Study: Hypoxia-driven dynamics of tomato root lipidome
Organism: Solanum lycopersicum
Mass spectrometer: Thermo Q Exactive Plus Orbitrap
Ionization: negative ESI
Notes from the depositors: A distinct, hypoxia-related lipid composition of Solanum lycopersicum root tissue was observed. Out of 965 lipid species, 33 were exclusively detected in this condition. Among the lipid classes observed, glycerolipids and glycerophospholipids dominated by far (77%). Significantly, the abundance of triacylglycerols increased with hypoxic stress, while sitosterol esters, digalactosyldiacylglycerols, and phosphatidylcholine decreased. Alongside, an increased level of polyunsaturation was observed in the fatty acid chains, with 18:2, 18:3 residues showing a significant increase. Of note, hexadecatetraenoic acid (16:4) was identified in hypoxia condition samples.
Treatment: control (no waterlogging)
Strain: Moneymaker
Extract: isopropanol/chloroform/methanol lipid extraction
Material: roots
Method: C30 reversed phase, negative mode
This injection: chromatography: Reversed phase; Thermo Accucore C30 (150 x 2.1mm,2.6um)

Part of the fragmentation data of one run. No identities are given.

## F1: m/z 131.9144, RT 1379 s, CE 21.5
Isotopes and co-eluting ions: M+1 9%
{"peaks": [[99.924, 9], [100.932, 6], [115.919, 100]]}

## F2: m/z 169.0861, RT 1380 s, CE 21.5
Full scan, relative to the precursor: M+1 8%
{"peaks": [[71.049, 10], [89.896, 5], [125.059, 9], [125.096, 100], [169.086, 43]]}

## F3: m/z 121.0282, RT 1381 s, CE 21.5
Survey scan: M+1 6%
{"peaks": [[55.058, 3], [78.068, 3], [90.891, 3], [121.028, 100]]}

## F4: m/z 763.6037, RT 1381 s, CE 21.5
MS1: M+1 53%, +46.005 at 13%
{"peaks": [[71.041, 3], [71.043, 4], [71.047, 8], [71.050, 4], [172.095, 2], [210.860, 2], [239.212, 2], [594.683, 3], [615.653, 3], [763.604, 100]]}

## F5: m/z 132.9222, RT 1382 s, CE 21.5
{"peaks": [[100.932, 6], [115.919, 100], [116.920, 4], [132.922, 21]]}

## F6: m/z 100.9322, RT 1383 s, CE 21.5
{"peaks": [[60.067, 1], [100.932, 100]]}

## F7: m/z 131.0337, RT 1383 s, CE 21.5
{"peaks": [[71.045, 69], [72.928, 15], [85.064, 31], [87.044, 59], [99.924, 40], [113.925, 100], [131.034, 49]]}

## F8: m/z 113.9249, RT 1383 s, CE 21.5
{"peaks": [[59.049, 3], [68.994, 100], [69.998, 89], [70.053, 16], [70.057, 9], [97.930, 6], [113.925, 67]]}

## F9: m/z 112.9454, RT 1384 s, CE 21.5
{"peaks": [[68.994, 100]]}

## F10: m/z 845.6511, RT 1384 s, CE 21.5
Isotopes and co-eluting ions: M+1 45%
{"peaks": [[61.021, 28], [66.059, 28], [71.045, 100], [71.049, 58], [104.999, 27], [113.951, 23], [169.140, 27], [449.288, 27], [559.990, 34], [653.524, 26], [726.023, 28], [779.372, 27]]}

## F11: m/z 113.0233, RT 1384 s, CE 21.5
{"peaks": [[68.994, 100]]}

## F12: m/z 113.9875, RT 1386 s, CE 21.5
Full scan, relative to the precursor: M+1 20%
{"peaks": [[68.994, 100], [69.919, 32], [69.998, 80], [97.930, 4], [113.988, 17]]}

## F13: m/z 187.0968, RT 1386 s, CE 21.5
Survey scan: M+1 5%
{"peaks": [[71.048, 17], [125.096, 44], [142.897, 6], [143.897, 5], [159.893, 7], [187.097, 100]]}

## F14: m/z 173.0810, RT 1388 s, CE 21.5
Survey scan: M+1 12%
{"peaks": [[66.999, 8], [111.080, 51], [115.919, 8], [173.081, 100]]}

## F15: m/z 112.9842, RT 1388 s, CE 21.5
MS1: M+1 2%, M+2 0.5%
{"peaks": [[68.994, 100], [112.984, 10]]}

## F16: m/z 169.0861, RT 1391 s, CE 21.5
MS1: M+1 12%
{"peaks": [[56.054, 5], [62.040, 5], [70.986, 11], [70.990, 21], [71.049, 6], [118.013, 5], [125.096, 100], [169.086, 37]]}

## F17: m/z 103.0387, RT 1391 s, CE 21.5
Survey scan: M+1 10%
{"peaks": [[50.033, 11], [57.033, 100], [59.049, 18], [103.039, 20]]}

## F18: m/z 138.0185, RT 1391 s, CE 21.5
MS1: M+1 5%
{"peaks": [[53.080, 4], [71.045, 24], [71.049, 10], [76.079, 5], [100.885, 6], [138.018, 100]]}

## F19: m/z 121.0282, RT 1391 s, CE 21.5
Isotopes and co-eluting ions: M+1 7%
{"peaks": [[53.944, 4], [59.783, 4], [63.713, 4], [70.628, 27], [75.342, 4], [86.081, 5], [121.028, 100]]}

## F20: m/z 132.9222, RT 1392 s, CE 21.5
{"peaks": [[70.044, 14], [100.932, 4], [115.919, 100], [116.919, 4], [132.922, 22]]}

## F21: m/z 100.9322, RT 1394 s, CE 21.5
{"peaks": [[57.033, 2], [71.044, 4], [71.048, 4], [71.977, 2], [100.932, 100]]}

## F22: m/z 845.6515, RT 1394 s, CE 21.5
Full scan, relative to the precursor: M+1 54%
{"peaks": [[60.876, 25], [70.759, 100], [79.152, 24], [132.407, 21]]}

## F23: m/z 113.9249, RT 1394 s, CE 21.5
{"peaks": [[68.994, 100], [69.998, 91], [70.055, 28], [97.930, 5], [113.925, 51]]}

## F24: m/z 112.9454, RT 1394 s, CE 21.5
{"peaks": [[68.994, 100]]}

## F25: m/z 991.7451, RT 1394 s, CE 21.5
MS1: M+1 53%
{"peaks": [[71.048, 7], [97.912, 1], [177.002, 1], [231.048, 2], [241.217, 6], [255.233, 7], [311.232, 2], [735.505, 6], [749.514, 4], [991.746, 100]]}

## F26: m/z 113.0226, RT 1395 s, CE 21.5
{"peaks": [[68.994, 100]]}

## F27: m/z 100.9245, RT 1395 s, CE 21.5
{"peaks": [[84.101, 3], [100.925, 100]]}

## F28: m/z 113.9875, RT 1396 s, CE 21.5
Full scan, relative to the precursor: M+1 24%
{"peaks": [[53.003, 2], [59.048, 3], [68.994, 100], [69.998, 77], [97.930, 10], [113.987, 17]]}

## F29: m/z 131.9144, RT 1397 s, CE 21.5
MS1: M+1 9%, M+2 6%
{"peaks": [[69.916, 4], [69.920, 10], [99.924, 8], [100.932, 5], [115.919, 100]]}

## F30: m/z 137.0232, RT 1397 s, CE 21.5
{"peaks": [[71.036, 15], [71.046, 67], [93.033, 97], [93.044, 42], [137.023, 100]]}

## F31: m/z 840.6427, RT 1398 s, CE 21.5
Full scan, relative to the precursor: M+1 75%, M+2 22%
{"peaks": [[100.932, 20], [115.919, 44], [158.974, 100], [279.233, 28], [381.374, 8], [813.098, 2], [840.648, 23]]}

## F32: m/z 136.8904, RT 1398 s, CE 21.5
{"peaks": [[70.023, 35], [83.043, 3], [93.033, 22], [93.044, 16], [136.891, 100]]}

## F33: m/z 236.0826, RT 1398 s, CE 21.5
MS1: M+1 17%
{"peaks": [[71.044, 24], [71.048, 43], [91.930, 36], [103.918, 20], [121.877, 11], [153.133, 11], [174.009, 23], [176.025, 64], [178.040, 100], [204.940, 25], [213.909, 12], [236.081, 39]]}

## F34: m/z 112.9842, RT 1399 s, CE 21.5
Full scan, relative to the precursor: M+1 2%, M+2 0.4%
{"peaks": [[68.994, 100], [112.984, 10]]}

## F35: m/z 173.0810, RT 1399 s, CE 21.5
{"peaks": [[59.012, 10], [73.068, 6], [91.018, 6], [111.080, 45], [115.919, 8], [116.927, 7], [129.878, 7], [145.035, 8], [173.081, 100]]}

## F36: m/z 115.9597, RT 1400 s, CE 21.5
{"peaks": [[69.465, 12], [69.469, 16], [99.924, 100]]}

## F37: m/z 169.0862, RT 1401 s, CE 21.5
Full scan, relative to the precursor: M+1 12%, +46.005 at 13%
{"peaks": [[71.049, 8], [123.080, 5], [125.096, 100], [153.994, 5], [169.086, 34]]}

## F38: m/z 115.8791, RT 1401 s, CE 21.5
{"peaks": [[70.902, 13], [99.924, 100], [115.879, 7]]}

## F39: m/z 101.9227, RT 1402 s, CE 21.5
{"peaks": [[99.924, 80], [101.923, 100]]}

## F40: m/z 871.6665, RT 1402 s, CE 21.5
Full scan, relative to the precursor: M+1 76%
{"peaks": [[71.038, 27], [71.044, 100], [71.048, 48], [282.918, 23], [299.844, 24], [328.088, 24], [339.213, 24]]}
